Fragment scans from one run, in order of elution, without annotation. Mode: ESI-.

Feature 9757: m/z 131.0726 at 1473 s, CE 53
m/z	I
60.918	34.7
71.505	45.9
82.792	41.1
85.066	100.0
97.415	39.8
131.073	80.4

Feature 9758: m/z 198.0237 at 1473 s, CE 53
m/z	I
61.988	100.0
91.976	41.2
186.111	28.6
198.024	45.3

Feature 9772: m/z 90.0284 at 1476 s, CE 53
m/z	I
52.061	6.4
63.899	6.0
72.017	6.2
90.028	100.0

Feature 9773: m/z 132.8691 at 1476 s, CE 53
m/z	I
60.084	5.0
85.987	5.3
96.938	5.9
132.869	100.0

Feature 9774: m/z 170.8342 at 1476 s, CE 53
m/z	I
67.887	12.1
86.836	13.1
101.410	12.2
101.488	11.2
133.411	13.1
170.834	100.0

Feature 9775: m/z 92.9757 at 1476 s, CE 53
m/z	I
53.318	79.3
56.644	83.8
69.668	91.4
89.093	100.0

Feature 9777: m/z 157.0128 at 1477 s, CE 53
m/z	I
57.381	23.0
66.532	26.8
85.261	27.2
89.025	100.0
121.345	26.3
149.410	28.9

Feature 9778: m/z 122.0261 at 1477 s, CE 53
m/z	I
52.186	36.7
56.659	38.4
61.988	51.9
73.408	39.2
94.030	100.0
106.645	46.3
122.027	64.2

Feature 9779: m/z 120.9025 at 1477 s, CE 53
m/z	I
59.668	99.5
61.604	85.5
69.828	100.0
77.596	88.8
82.335	90.1
89.844	87.9

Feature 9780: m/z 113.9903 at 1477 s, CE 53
m/z	I
52.621	68.1
56.420	77.1
57.702	80.6
62.363	73.8
62.692	91.0
77.450	85.8
82.610	100.0
86.124	93.1
104.545	91.7

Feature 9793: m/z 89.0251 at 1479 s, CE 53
m/z	I
71.014	3.2
87.009	2.2
89.025	100.0

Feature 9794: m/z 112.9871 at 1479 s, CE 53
m/z	I
68.996	100.0
112.987	5.4

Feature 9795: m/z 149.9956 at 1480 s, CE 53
m/z	I
53.234	68.8
75.645	83.3
78.210	90.5
98.129	82.3
103.103	100.0
134.572	86.5

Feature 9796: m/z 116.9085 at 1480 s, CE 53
m/z	I
56.991	33.0
74.914	32.3
99.927	100.0

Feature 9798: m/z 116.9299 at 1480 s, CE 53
m/z	I
56.927	34.8
67.634	33.0
82.492	30.1
83.258	30.8
99.927	100.0
116.930	49.7

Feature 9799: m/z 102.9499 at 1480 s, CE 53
m/z	I
59.014	100.0
64.904	23.5
73.030	42.1

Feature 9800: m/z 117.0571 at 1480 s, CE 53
m/z	I
63.024	24.7
88.922	23.3
88.935	25.7
99.927	100.0

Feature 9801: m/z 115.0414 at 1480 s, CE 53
m/z	I
56.294	69.3
67.472	87.4
74.709	89.8
85.761	95.3
86.548	89.5
108.416	100.0

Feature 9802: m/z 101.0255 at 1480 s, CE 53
m/z	I
51.973	97.3
56.905	91.6
78.216	94.6
89.535	93.5
90.495	100.0

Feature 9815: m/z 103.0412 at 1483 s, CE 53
m/z	I
57.035	37.9
59.014	100.0
73.030	52.4
97.102	23.4
103.042	59.5

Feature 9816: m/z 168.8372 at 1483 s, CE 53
m/z	I
51.700	27.2
56.528	19.7
66.906	22.7
72.197	25.7
76.391	23.3
78.416	26.7
104.271	26.5
116.697	27.3
132.606	30.1
168.837	100.0

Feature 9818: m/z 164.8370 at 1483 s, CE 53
m/z	I
57.700	54.7
60.660	43.8
131.264	59.1
164.838	100.0

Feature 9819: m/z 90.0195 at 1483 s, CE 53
m/z	I
51.636	81.1
54.726	100.0
59.692	77.9
62.199	73.5

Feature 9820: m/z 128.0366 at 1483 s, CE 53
m/z	I
52.522	79.5
54.533	86.7
56.656	88.8
60.214	80.7
72.294	100.0
87.883	91.2
90.990	87.1

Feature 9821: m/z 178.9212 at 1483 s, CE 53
m/z	I
227.917	54.2
244.863	57.1
477.776	66.0
558.465	67.0
769.194	71.2
1135.045	90.4
1378.312	82.5
1653.736	86.5
1762.915	89.1
2081.486	89.2
2093.625	100.0

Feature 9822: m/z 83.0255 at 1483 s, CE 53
m/z	I
54.646	55.0
54.882	53.4
66.390	61.2
69.521	54.7
83.026	100.0

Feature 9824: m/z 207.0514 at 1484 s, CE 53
m/z	I
68.883	100.0
91.694	86.6
92.845	93.1
129.475	94.0

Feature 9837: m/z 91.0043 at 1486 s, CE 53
m/z	I
51.420	76.0
55.410	97.2
57.471	86.6
66.521	85.9
71.200	100.0
87.027	98.5

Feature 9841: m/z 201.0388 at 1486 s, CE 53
m/z	I
56.026	31.3
75.055	31.2
89.025	100.0
138.831	39.6

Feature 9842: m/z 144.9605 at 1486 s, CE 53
m/z	I
60.884	87.9
66.579	87.2
68.477	94.3
70.858	90.8
73.020	100.0
90.280	86.7
107.777	93.2
126.775	98.1

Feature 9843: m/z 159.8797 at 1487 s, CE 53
m/z	I
57.975	100.0
58.670	51.5
58.837	56.9
59.691	52.3
62.341	54.4
63.165	56.7
69.350	59.9
84.672	57.9
89.533	54.6
89.633	54.4
93.174	56.9
121.287	75.1

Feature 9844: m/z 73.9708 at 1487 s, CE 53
m/z	I
71.620	100.0

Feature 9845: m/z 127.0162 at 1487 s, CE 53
m/z	I
76.040	11.4
82.946	100.0
98.430	14.3

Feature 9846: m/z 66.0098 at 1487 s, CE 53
m/z	I
53.338	8.8
66.010	100.0

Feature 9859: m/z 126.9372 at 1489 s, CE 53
m/z	I
53.542	21.9
57.203	22.5
60.492	23.7
82.947	100.0
86.318	31.2

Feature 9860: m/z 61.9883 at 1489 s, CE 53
m/z	I
61.988	100.0

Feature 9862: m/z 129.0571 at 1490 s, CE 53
m/z	I
84.944	100.0
91.974	61.5
98.087	44.6
118.879	44.2

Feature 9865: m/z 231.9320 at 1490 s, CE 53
m/z	I
56.757	88.1
73.170	90.3
81.803	81.7
84.301	92.1
146.066	100.0
210.900	90.5

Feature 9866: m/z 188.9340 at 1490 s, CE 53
m/z	I
87.010	74.2
108.090	83.2
120.108	70.6
144.960	100.0
152.012	96.4
158.901	71.8
159.055	76.5

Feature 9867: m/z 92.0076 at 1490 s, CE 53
m/z	I
50.158	100.0
52.907	100.0
60.817	98.0
62.411	95.0
80.807	87.2
85.764	91.3

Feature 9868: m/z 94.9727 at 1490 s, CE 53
m/z	I
63.432	84.8
75.096	100.0

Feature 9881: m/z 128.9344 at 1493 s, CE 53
m/z	I
63.933	46.5
84.944	100.0
89.104	47.6

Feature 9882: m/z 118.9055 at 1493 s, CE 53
m/z	I
53.584	72.0
72.965	100.0
75.734	80.2
92.345	87.2
97.852	86.0
117.260	83.7

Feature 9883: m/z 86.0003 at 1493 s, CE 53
m/z	I
53.491	39.5
55.321	28.4
69.776	32.4
82.637	34.8
83.020	33.3
86.000	100.0

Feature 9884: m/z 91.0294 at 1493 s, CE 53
m/z	I
53.126	26.6
53.823	27.0
63.952	29.5
67.699	36.9
72.183	32.2
91.030	100.0

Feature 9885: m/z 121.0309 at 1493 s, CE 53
m/z	I
59.792	9.6
68.119	10.4
70.003	12.9
72.389	10.5
85.551	11.2
91.972	13.7
121.031	100.0

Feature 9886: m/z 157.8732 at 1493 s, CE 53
m/z	I
50.878	14.0
51.355	14.1
51.411	14.1
57.976	100.0
85.925	16.1
148.314	17.8
157.872	23.9

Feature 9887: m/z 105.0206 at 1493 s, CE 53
m/z	I
54.981	60.7
62.751	88.7
65.333	81.8
71.775	70.1
75.384	91.4
87.303	73.1
91.975	100.0

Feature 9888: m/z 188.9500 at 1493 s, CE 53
m/z	I
51.137	68.4
51.620	70.6
63.817	68.8
97.416	100.0
103.998	84.8
120.157	77.3
139.641	88.5

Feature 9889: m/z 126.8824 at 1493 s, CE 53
m/z	I
64.192	28.2
65.789	29.7
82.946	100.0
83.597	27.5
95.607	30.0
100.631	29.2

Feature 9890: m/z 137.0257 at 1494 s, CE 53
m/z	I
65.748	31.2
73.854	23.8
93.035	100.0
97.296	25.9
107.709	25.4
112.546	27.9
112.892	24.0

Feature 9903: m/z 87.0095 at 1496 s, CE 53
m/z	I
60.236	30.2
65.835	24.4
69.646	27.6
73.946	26.8
81.811	28.3
87.010	100.0

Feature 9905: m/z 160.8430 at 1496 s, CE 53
m/z	I
50.709	6.4
54.766	6.4
54.834	5.7
56.557	5.3
75.165	6.0
122.927	7.0
160.843	100.0

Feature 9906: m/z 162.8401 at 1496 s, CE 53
m/z	I
55.591	7.1
57.343	7.6
66.939	7.5
67.282	7.6
133.801	9.7
162.840	100.0

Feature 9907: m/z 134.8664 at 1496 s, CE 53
m/z	I
52.986	7.4
55.974	7.7
68.915	7.2
134.867	100.0

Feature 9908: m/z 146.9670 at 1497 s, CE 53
m/z	I
61.988	100.0
87.926	4.6
89.266	4.4
91.550	4.1
140.567	4.7

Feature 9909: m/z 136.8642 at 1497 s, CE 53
m/z	I
71.021	21.8
93.036	69.6
100.114	21.8
106.963	20.7
136.864	100.0

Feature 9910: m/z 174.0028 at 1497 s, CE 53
m/z	I
58.198	7.6
61.988	100.0

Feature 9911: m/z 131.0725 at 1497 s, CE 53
m/z	I
52.936	71.0
85.066	100.0
104.051	78.6
107.894	69.2

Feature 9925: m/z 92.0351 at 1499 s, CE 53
m/z	I
62.743	3.7
92.035	100.0

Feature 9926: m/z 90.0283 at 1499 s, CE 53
m/z	I
75.082	7.3
77.602	7.7
90.029	100.0

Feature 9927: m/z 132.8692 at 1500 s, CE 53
m/z	I
53.060	4.7
56.553	5.9
66.294	5.7
91.975	7.6
114.607	6.3
132.869	100.0

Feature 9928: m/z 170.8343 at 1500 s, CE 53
m/z	I
52.410	17.4
53.319	14.1
85.950	18.9
101.394	20.4
116.459	20.2
126.882	25.6
142.239	17.4
170.835	100.0

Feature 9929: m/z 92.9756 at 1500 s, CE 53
m/z	I
65.015	100.0
70.981	84.8
71.928	85.9

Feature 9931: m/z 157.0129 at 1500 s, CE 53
m/z	I
56.662	17.4
65.783	20.5
80.007	16.9
89.025	100.0
105.277	17.6
118.478	19.3
121.605	19.3

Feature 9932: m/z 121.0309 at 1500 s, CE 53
m/z	I
61.988	100.0
64.945	38.1
94.031	66.7
98.931	59.7
99.066	47.8

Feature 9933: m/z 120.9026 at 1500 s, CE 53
m/z	I
67.289	100.0
68.920	89.0
69.126	81.2
82.206	85.4

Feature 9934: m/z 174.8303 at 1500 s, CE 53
m/z	I
55.902	28.9
61.988	34.2
71.886	23.8
79.996	23.9
90.972	28.2
118.968	100.0
146.963	87.8
174.829	42.4

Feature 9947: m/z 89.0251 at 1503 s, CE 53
m/z	I
71.014	2.9
87.009	1.8
89.025	100.0

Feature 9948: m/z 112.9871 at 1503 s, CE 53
m/z	I
68.996	100.0

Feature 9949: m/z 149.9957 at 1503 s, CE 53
m/z	I
50.241	47.9
63.696	50.6
70.507	52.0
91.128	61.3
149.995	100.0

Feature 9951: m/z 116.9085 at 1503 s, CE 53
m/z	I
52.962	29.9
73.030	35.7
92.116	28.9
99.927	100.0

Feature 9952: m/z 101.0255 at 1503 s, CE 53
m/z	I
50.145	70.5
58.108	79.6
62.815	87.3
66.314	82.6
74.858	86.6
78.676	94.9
79.112	76.7
79.734	87.0
82.192	86.7
85.488	100.0
87.714	90.6
93.190	89.9
94.625	84.7

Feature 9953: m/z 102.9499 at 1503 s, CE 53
m/z	I
57.034	86.3
59.014	100.0
63.088	34.8

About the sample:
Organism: Rattus norvegicus
Instrument: Thermo Q Exactive Orbitrap
Health: control (group housed)
Treatment: vehicle (saline)
Material: serum
Time: 3 weeks treatment
Sample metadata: chromatography: HILIC; SeQuant ZIC-HILIC (150 x 2.1mm,5um); group: Control
Project: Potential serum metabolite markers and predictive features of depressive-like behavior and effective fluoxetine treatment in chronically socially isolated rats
